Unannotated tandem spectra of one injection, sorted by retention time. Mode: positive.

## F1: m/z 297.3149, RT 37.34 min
-----
54.9271;0.314,
57.0460;0.404,
69.0660;0.306,
71.0300;0.165,
73.0320;0.204,
81.0770;0.269,
91.0051;0.224,
121.1281;0.152,
135.0570;0.132,
225.0341;0.268,
226.0290;0.200,
227.0161;1.000,
281.1010;0.135,
283.0511;0.140
-----

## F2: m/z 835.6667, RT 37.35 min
-----
86.0141;0.093,
146.9550;0.047,
184.0700;1.000,
185.0491;0.104,
651.6840;0.028,
652.2220;0.023,
652.6221;0.526,
653.1560;0.027,
776.5580;0.371
-----

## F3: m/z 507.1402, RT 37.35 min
-----
104.0071;0.139,
123.0250;1.000,
124.0821;0.245,
353.8491;0.193,
381.6890;0.428,
382.1240;0.163,
395.7541;0.107,
396.9361;0.061,
412.0550;0.104,
412.3750;0.088,
423.7681;0.164,
466.1360;0.067,
473.4561;0.099,
490.2071;0.145
-----

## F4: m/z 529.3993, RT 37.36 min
-----
86.0190;0.039,
102.1261;0.182,
184.0121;1.000,
185.0031;0.021,
346.2840;0.046,
452.2701;0.020,
458.2971;0.024,
511.3651;0.268
-----

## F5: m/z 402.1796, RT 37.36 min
-----
99.0500;1.000,
100.0400;0.356,
171.1220;0.358,
185.0580;0.202,
220.9920;0.401,
222.0380;0.361,
225.0130;0.662,
225.9850;0.827,
239.0710;0.428,
239.9541;0.620,
295.1161;0.242,
296.0670;0.694,
300.0511;0.391,
314.0700;0.316
-----

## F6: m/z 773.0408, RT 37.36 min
-----
167.0300;0.375,
184.0600;0.632,
221.0220;0.443,
222.0271;0.381,
225.0811;0.683,
239.1420;1.000,
296.0240;0.281,
298.9200;0.334,
300.0880;0.346,
465.8580;0.646,
480.8170;0.312,
523.9501;0.292,
539.9351;0.402,
602.9460;0.324
-----

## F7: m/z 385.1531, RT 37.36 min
-----
73.0120;0.228,
148.9521;0.331,
166.9411;0.258,
221.0840;0.276,
223.0551;0.571,
225.0690;0.866,
225.8831;0.266,
226.9850;1.000,
239.0730;0.333,
241.0750;0.695,
299.0511;0.335,
300.8040;0.233,
301.1111;0.283,
331.1220;0.263
-----

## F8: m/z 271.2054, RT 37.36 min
-----
56.9210;0.523,
68.9760;0.259,
82.9590;0.324,
85.0820;0.226,
88.1151;0.518,
95.0820;0.307,
97.0350;0.244,
109.0901;0.263,
130.1220;0.319,
142.0030;0.790,
147.0710;0.395,
211.1080;0.370,
228.9670;1.000,
253.0281;0.254
-----

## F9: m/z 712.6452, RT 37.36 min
-----
381.8110;0.361,
411.3401;0.680,
423.8400;0.618,
439.4240;0.931,
439.7361;0.358,
465.9000;0.729,
467.4470;0.725,
495.3491;0.754,
507.9370;0.587,
551.4860;0.459,
571.6700;1.000,
575.6230;0.384,
575.9400;0.316,
712.6481;0.625
-----

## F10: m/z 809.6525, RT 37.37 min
-----
86.0831;0.065,
125.1420;0.022,
146.8830;0.058,
183.9760;1.000,
185.0150;0.145,
604.5760;0.054,
625.5900;0.031,
626.5151;0.234,
750.5840;0.151
-----

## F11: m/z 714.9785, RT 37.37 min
-----
383.7220;0.920,
398.8220;0.288,
425.8630;0.860,
440.8290;0.253,
467.8760;0.812,
482.8740;0.242,
509.8881;1.000,
513.8630;0.406,
541.8260;0.224,
562.9570;0.205,
563.8610;0.237,
577.9600;0.550,
591.0890;0.212,
605.0380;0.520
-----

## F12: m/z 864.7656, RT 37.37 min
-----
80.9790;0.133,
135.0301;0.124,
184.1130;0.460,
207.0890;0.094,
217.1300;0.086,
339.8671;0.110,
551.5530;0.090,
565.4211;0.610,
577.5571;1.000,
591.5010;0.835,
604.5621;0.090,
619.4800;0.104,
623.2610;0.105,
805.8661;0.156
-----

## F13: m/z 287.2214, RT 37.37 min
-----
68.9960;0.237,
72.9770;0.116,
81.0840;0.117,
83.0580;0.097,
99.0411;1.000,
109.1391;0.127,
117.0380;0.120,
123.0310;0.128,
160.8811;0.166,
175.1971;0.088,
203.0640;0.097,
259.0080;0.096,
269.0390;0.201,
287.2201;0.354
-----

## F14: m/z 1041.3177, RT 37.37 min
-----
146.8650;0.284,
384.6860;0.756,
385.0800;0.344,
399.6540;0.696,
400.7710;0.466,
427.0871;0.808,
468.8780;0.634,
509.6670;0.282,
511.0141;0.755,
525.7890;0.642,
526.2420;0.259,
552.9391;1.000,
655.0630;0.287,
808.7660;0.301
-----

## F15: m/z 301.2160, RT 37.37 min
-----
54.9110;0.528,
56.9930;0.360,
81.0950;0.528,
99.0461;0.939,
109.0960;0.412,
113.1230;1.000,
119.0450;0.394,
123.0881;0.362,
211.0441;0.588,
213.0291;0.519,
241.8430;0.480,
254.8200;0.368,
255.2240;0.507,
259.1501;0.372
-----

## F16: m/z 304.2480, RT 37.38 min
-----
54.9280;0.124,
56.9610;0.069,
68.9501;0.351,
81.0280;0.094,
99.0780;0.240,
111.1070;1.000,
113.0730;0.194,
117.1280;0.074,
142.1170;0.080,
143.0320;0.100,
215.1320;0.211,
216.1970;0.070,
262.1540;0.067,
286.1770;0.085
-----

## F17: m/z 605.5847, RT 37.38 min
-----
69.0040;0.064,
71.0071;0.088,
80.9380;0.060,
95.0310;0.091,
96.9610;0.052,
109.0941;0.077,
111.1300;0.055,
121.1560;0.053,
149.1100;0.060,
253.1570;0.055,
265.2501;0.168,
299.3221;0.863,
346.3100;1.000,
570.5800;0.576
-----

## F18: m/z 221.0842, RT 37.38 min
-----
56.9431;0.096,
73.1080;0.292,
75.0291;0.106,
91.0691;0.192,
92.9671;0.105,
97.1260;0.047,
121.0890;0.057,
135.0370;0.046,
138.8820;0.049,
148.9921;1.000,
167.0480;0.049,
176.9710;0.063,
205.1720;0.052,
208.9810;0.100
-----

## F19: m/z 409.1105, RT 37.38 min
-----
68.9540;0.170,
85.1121;0.146,
95.0390;0.166,
97.1360;0.129,
111.0220;0.117,
228.9570;0.836,
270.9341;1.000,
291.1630;0.114,
293.2810;0.132,
307.3670;0.115,
352.8070;0.306,
380.6700;0.117,
381.0370;0.119,
391.3150;0.254
-----

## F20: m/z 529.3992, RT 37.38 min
-----
74.0930;0.039,
85.9580;0.056,
102.1201;0.081,
124.9430;0.033,
184.0350;1.000,
185.0451;0.313,
283.9860;0.044,
367.2251;0.030,
369.3980;0.362,
386.2550;0.037,
401.9680;0.033,
412.0560;0.033,
418.2300;0.035,
512.3530;0.373
-----

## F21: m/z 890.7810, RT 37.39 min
-----
81.0150;0.139,
95.0510;0.154,
121.0520;0.085,
135.1300;0.120,
187.0820;0.075,
235.2400;0.117,
504.2830;0.072,
577.5170;0.091,
591.4760;1.000,
603.5790;0.877,
617.4100;0.123,
622.5190;0.096,
746.5850;0.071,
805.7390;0.205
-----

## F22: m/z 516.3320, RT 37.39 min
-----
56.9300;0.130,
95.1210;0.179,
119.0900;1.000,
120.9560;0.129,
135.0660;0.264,
227.1250;0.160,
247.1901;0.176,
327.2591;0.822,
355.1790;0.956,
380.1880;0.108,
412.8400;0.113,
415.2841;0.205,
427.2780;0.103,
448.5070;0.127
-----

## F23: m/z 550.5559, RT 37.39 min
-----
73.0190;0.086,
149.0540;0.271,
167.0511;0.228,
221.0730;0.706,
225.0491;0.492,
227.0390;0.075,
239.1160;1.000,
280.9311;0.071,
295.1620;0.443,
298.9540;0.469,
313.0960;0.087,
354.9071;0.145,
369.1381;0.306,
382.8700;0.106
-----

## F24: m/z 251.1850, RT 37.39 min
-----
56.9781;0.534,
59.0180;1.000,
59.9640;0.405,
99.0190;0.195,
100.9840;0.382,
139.9430;0.154,
149.9371;0.329,
177.9950;0.165,
192.0100;0.171,
195.9781;0.446,
210.1730;0.208,
224.0920;0.374,
234.1541;0.569,
235.1140;0.773
-----

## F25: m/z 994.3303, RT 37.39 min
-----
149.0321;0.852,
166.8871;0.180,
221.0361;0.706,
225.0661;0.473,
239.0660;1.000,
295.1111;0.314,
299.0090;0.750,
308.2210;0.192,
316.1711;0.182,
369.2080;0.399,
540.2430;0.187,
667.7661;0.144,
735.7460;0.216,
801.5120;0.156
-----

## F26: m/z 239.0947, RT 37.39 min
-----
56.9420;1.000,
57.9320;0.340,
72.9480;0.548,
74.0150;0.253,
83.0730;0.298,
90.9681;0.395,
123.1041;0.322,
133.0961;0.332,
138.0231;0.422,
152.0960;0.336,
158.0051;0.355,
184.0251;0.575,
194.1410;0.240,
222.0061;0.998
-----

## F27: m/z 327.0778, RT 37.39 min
-----
56.9410;0.162,
69.0180;0.058,
73.0540;0.140,
91.0700;0.059,
95.1300;0.052,
98.9230;0.394,
111.0761;0.061,
221.1830;1.000,
225.0450;0.309,
226.9660;0.088,
230.0800;0.057,
234.0331;0.051,
239.0470;0.977,
293.0550;0.070
-----

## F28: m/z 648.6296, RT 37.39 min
-----
85.0900;0.146,
123.0431;0.156,
252.1250;0.237,
262.2740;0.786,
264.2170;1.000,
265.1781;0.165,
282.2971;0.127,
396.2940;0.127,
482.8480;0.206,
536.4240;0.332,
543.6610;0.149,
549.0300;0.187,
612.5680;0.168,
631.1030;0.131
-----

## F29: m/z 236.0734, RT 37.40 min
-----
55.9700;0.121,
56.9520;0.240,
57.9621;0.103,
77.0580;0.054,
94.9750;0.469,
104.1241;0.173,
105.1210;0.118,
133.1111;0.060,
140.9940;0.436,
179.0360;0.124,
180.0600;0.356,
218.0380;0.059,
218.7560;0.078,
219.1071;1.000
-----

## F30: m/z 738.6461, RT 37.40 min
-----
86.0640;0.034,
94.9850;0.022,
184.0910;1.000,
185.0930;0.157,
370.1701;0.029,
440.4841;0.030,
466.4431;0.052,
479.9420;0.021,
494.4331;0.020,
553.5400;0.022,
556.5510;0.035,
721.5740;0.031
-----

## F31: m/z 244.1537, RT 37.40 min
-----
54.9260;0.845,
56.9740;0.109,
58.0890;0.063,
69.0210;0.066,
72.9990;0.168,
83.1131;1.000,
112.0550;0.102,
157.9520;0.066,
159.9960;0.206,
180.1360;0.073,
187.8980;0.081,
198.0101;0.073,
216.1541;0.136,
226.1380;0.080
-----

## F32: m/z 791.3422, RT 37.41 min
-----
81.0610;0.022,
86.0160;0.035,
124.9090;0.039,
184.0871;1.000,
264.3320;0.036,
314.3660;0.181,
521.4570;0.023,
574.7110;0.022,
577.5890;0.042,
609.3620;0.036,
651.5700;0.036,
733.6790;0.074,
774.8770;0.024,
775.3591;0.076
-----

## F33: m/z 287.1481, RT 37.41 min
-----
54.9510;0.306,
69.0531;0.745,
85.0180;0.281,
99.0680;1.000,
110.9970;0.794,
117.0750;0.205,
123.1111;0.427,
143.0690;0.206,
149.1490;0.311,
161.0250;0.314,
177.0330;0.236,
229.1111;0.222,
269.0960;0.640,
270.9320;0.348
-----

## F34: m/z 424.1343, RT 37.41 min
-----
56.9631;0.117,
71.0250;0.057,
83.0580;0.047,
85.1090;0.048,
89.0250;0.124,
99.1090;1.000,
101.0680;0.060,
176.8661;0.052,
342.1471;0.057,
351.8680;0.083,
352.3360;0.059,
381.7440;0.098,
382.1340;0.093,
395.9091;0.063
-----

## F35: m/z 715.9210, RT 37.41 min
-----
356.8340;0.327,
384.7990;0.924,
399.9140;0.306,
426.7740;0.968,
441.8441;0.357,
468.8910;0.735,
483.8581;0.418,
510.9991;1.000,
514.8361;0.478,
543.0910;0.243,
564.9440;0.232,
578.9871;0.519,
591.8491;0.189,
606.0380;0.431
-----

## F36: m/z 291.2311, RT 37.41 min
-----
56.9640;0.346,
58.9150;0.126,
101.0330;0.118,
105.0070;0.267,
109.1160;0.242,
121.0520;1.000,
123.0360;0.266,
151.0840;0.129,
163.1160;0.120,
197.0900;0.311,
199.1671;0.152,
213.0561;0.180,
255.2621;0.118,
273.1920;0.192
-----

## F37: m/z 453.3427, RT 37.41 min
-----
83.0910;0.140,
95.0600;0.184,
112.9570;0.218,
148.9540;0.277,
209.2590;0.316,
210.2041;0.386,
226.1300;0.114,
307.0240;0.150,
326.3300;0.109,
336.0891;0.281,
354.0171;0.123,
389.3820;0.169,
406.6941;0.150,
435.1950;1.000
-----

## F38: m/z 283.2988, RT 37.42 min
-----
54.9631;0.105,
88.0660;0.356,
142.0721;1.000
-----

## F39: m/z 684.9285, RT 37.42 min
-----
90.9750;0.367,
221.0340;0.265,
239.0351;0.308,
355.0850;0.383,
355.8520;0.468,
356.1900;0.378,
358.9100;0.620,
359.2980;0.274,
360.0821;1.000,
418.9610;0.274,
429.0000;0.306,
430.1790;0.771,
510.9790;0.399,
518.8301;0.499
-----

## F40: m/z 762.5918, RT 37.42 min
-----
184.0560;1.000,
185.0181;0.258,
186.0450;0.085
-----

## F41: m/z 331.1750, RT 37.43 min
-----
57.0410;0.157,
71.0730;0.100,
81.0011;0.109,
95.0220;0.116,
97.0610;0.067,
99.0390;1.000,
108.0351;0.099,
110.8901;0.086,
123.1460;0.084,
133.0811;0.083,
149.0410;0.076,
228.9830;0.097,
271.0551;0.142,
313.1931;0.159
-----

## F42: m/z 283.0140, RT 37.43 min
-----
54.9401;0.101,
88.0630;0.368,
142.0670;1.000
-----

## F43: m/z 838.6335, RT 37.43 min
-----
86.0290;0.060,
184.0621;1.000,
185.0760;0.143,
186.0100;0.023,
449.4810;0.022,
566.7151;0.026,
655.6071;0.031,
656.6111;0.055,
695.5681;0.037,
780.7571;0.042
-----

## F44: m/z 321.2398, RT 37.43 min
-----
54.9600;0.215,
56.9821;0.660,
69.0510;0.781,
80.9930;0.621,
83.1010;0.597,
95.0330;0.488,
98.9510;1.000,
107.1000;0.245,
109.0520;0.355,
121.0220;0.400,
123.0920;0.375,
135.0020;0.443,
149.1230;0.429,
303.2030;0.333
-----

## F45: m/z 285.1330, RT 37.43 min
-----
54.9670;0.435,
56.9991;0.723,
70.9550;0.361,
85.0530;0.316,
88.1180;0.896,
89.0910;0.306,
95.0750;0.359,
99.0270;0.770,
142.0780;0.953,
143.0860;0.842,
144.0620;1.000,
159.9340;0.402,
243.0300;0.324,
268.9991;0.822
-----

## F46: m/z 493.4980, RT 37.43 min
-----
56.9740;0.748,
67.0321;0.606,
70.9450;0.781,
81.1101;0.685,
83.0240;0.710,
95.0450;1.000,
97.1050;0.806,
102.0851;0.606,
109.0961;0.882,
111.0871;0.605,
123.0150;0.595,
191.2100;0.629,
237.1880;0.804,
353.6980;0.728
-----

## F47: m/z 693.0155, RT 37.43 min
-----
380.6570;0.347,
422.6900;0.319,
426.7711;0.407,
464.9740;0.523,
506.9320;0.644,
507.3101;0.279,
521.7451;0.234,
522.0740;0.344,
548.9890;1.000,
567.2100;0.233,
580.8030;0.301,
630.8450;0.457,
645.1971;0.290,
691.2480;0.656
-----

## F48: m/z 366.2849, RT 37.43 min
-----
56.9351;1.000,
58.9950;0.538,
68.9401;0.564,
81.0810;0.472,
82.9640;0.501,
85.0840;0.386,
88.0971;0.530,
97.0550;0.445,
115.1180;0.306,
123.1361;0.332,
135.1421;0.433,
149.0270;0.325,
156.9470;0.388,
332.9240;0.261
-----

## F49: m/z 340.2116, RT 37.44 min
-----
56.9601;1.000,
68.9860;0.511,
71.0820;0.346,
83.0170;0.301,
100.1170;0.455,
109.0811;0.339,
149.1151;0.290,
182.1620;0.655,
210.0921;0.611,
213.0770;0.347,
220.9990;0.309,
226.9891;0.423,
248.9650;0.436,
267.1501;0.331
-----

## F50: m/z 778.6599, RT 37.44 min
-----
146.9020;0.141,
184.1430;0.711,
227.0780;0.126,
239.0341;0.382,
242.9601;0.268,
255.0650;0.218,
271.0980;1.000,
491.3111;0.665,
507.2690;0.178,
514.0270;0.138,
573.5550;0.212,
595.4430;0.196,
654.6700;0.744,
719.4610;0.298
-----

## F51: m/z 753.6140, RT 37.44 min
-----
86.9500;0.024,
184.0990;1.000,
185.0300;0.332,
186.1320;0.125,
570.5441;0.089
-----

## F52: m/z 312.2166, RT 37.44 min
-----
56.9871;1.000,
73.0180;0.208,
91.0360;0.209,
149.1200;0.218,
151.0560;0.233,
221.1181;0.464,
222.1120;0.545,
225.0500;0.335,
226.0710;0.437,
239.0331;0.524,
240.0880;0.886,
249.2140;0.572,
267.1981;0.359,
277.1830;0.210
-----

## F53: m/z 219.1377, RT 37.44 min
-----
54.9461;0.235,
55.8990;0.097,
83.0561;0.191,
83.9940;0.169,
100.0430;1.000,
101.0990;0.130,
111.0420;0.373,
112.0721;0.429,
129.1100;0.118,
129.9751;0.099,
155.0680;0.131,
155.9930;0.656,
174.0420;0.297,
202.8991;0.084
-----

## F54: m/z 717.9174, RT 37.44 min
-----
184.1240;0.974,
358.7970;0.290,
384.6570;0.370,
386.7270;0.943,
400.7861;0.365,
428.9470;0.290,
470.8891;0.741,
485.7260;0.385,
496.0520;0.326,
512.9111;1.000,
516.8080;0.697,
523.5920;0.271,
581.0530;0.462,
607.9950;0.333
-----

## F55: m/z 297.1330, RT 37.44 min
-----
54.9950;0.259,
56.9690;0.356,
68.9300;0.164,
71.0030;0.147,
73.0460;0.232,
81.0001;0.169,
83.0571;0.127,
91.0670;0.236,
97.0650;0.124,
224.9801;0.319,
225.9670;0.148,
226.9690;1.000,
228.9901;0.239,
283.0520;0.146
-----

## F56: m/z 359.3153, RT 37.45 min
-----
54.8990;0.062,
56.9860;0.175,
69.0451;0.053,
71.0920;0.059,
81.0251;0.106,
83.0620;0.084,
85.0481;0.088,
98.9641;1.000,
100.0760;0.389,
123.1530;0.058,
177.0271;0.075,
226.0900;0.065,
270.2480;0.142,
341.2680;0.113
-----

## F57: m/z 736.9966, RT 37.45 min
-----
184.2140;0.475,
371.3881;0.306,
426.6611;0.360,
468.5421;0.365,
468.8800;0.333,
483.7630;0.372,
510.8380;0.820,
514.8210;0.329,
553.0480;1.000,
616.6460;0.501,
619.9000;0.662,
658.8060;0.840,
659.1151;0.324,
677.2840;0.411
-----

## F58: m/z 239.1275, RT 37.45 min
-----
56.9700;0.440,
73.0740;0.327,
81.0631;0.137,
83.0161;0.129,
88.9491;0.314,
91.0001;0.649,
95.0650;0.226,
97.0420;0.137,
104.9960;0.322,
119.1110;0.123,
123.0380;0.204,
136.9950;0.143,
193.1740;0.169,
221.1720;1.000
-----

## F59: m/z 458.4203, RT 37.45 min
-----
74.0300;0.140,
102.0590;0.134,
127.1620;1.000,
152.9510;0.225,
181.0191;0.541,
185.0740;0.176,
199.2060;0.097,
203.0961;0.801,
310.9980;0.124,
315.0930;0.240,
358.6570;0.116,
385.2971;0.084,
398.2570;0.130,
402.2030;0.114
-----

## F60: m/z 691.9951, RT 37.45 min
-----
354.7461;0.384,
382.7830;0.381,
423.1830;0.252,
424.9501;0.458,
465.9810;0.321,
480.8140;0.280,
507.7540;0.416,
508.1510;0.366,
508.9821;0.330,
522.9351;0.566,
549.6970;0.310,
550.0860;1.000,
554.9900;0.409,
581.9450;0.411
-----

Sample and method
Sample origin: Homo sapiens
MS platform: Orbitrap Eclipse
Method: MS/MS in quadrupole linear ion trap
Material: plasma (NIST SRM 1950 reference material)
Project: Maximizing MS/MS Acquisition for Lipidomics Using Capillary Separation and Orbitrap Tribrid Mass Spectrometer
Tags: lipidomics, nanoLC, tribrid instrument
Accession: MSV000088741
